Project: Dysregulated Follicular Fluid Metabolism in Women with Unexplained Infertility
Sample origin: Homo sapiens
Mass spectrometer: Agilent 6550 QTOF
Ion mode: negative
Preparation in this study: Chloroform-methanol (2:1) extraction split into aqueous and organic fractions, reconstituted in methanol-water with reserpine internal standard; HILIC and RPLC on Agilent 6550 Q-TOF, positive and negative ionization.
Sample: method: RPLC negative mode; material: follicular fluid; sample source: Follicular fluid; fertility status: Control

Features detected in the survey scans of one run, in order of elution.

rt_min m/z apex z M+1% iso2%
3.39 210.9439 4.3e2 - - -
3.41 178.9737 5.4e2 - - -
3.43 172.9210 1.2e3 - - -
3.43 232.9198 6.9e2 - - -
3.43 165.8334 6.2e2 - - -
3.43 230.9773 5.2e2 - - -
3.43 181.8923 4.8e2 - - -
3.43 236.9886 4.5e2 - - -
3.43 346.9875 3.5e2 - - -
3.43 308.9922 3.4e2 - - -
3.44 132.8820 1.4e3 - - -
3.44 141.8654 9.0e2 - - -
3.46 159.8424 7.4e2 - - -
3.46 222.8366 6.8e2 - - -
3.46 354.9927 4.1e2 - - -
3.46 282.9751 3.7e2 - - -
3.46 220.9775 3.0e2 - - -
3.48 270.9043 8.2e2 - - -
3.48 110.9058 7.3e2 - - -
3.49 230.9514 6.1e2 - - -
3.49 202.9885 3.2e2 - - -
3.51 220.9212 8.0e2 - - -
3.51 152.9754 6.6e2 - - -
3.51 186.8702 5.7e2 - - -
3.51 132.9174 4.4e2 - - -
3.54 205.8304 1.0e3 - - -
3.54 114.9288 4.8e2 - - -
3.54 264.9859 4.6e2 - - -
3.54 175.8334 4.1e2 - - -
3.56 406.8938 6.9e2 - - -
3.56 264.7757 6.9e2 - - -
3.56 230.9816 5.7e2 - - -
3.56 270.7904 4.6e2 - - -
3.56 254.9315 3.7e2 - - -
3.58 280.9329 6.3e2 - - -
3.58 239.0795 5.8e2 - - -
3.59 143.8827 9.4e2 - - -
3.59 266.7904 6.7e2 - - -
3.59 261.8072 4.3e2 - - -
3.59 208.8403 4.1e2 - - -
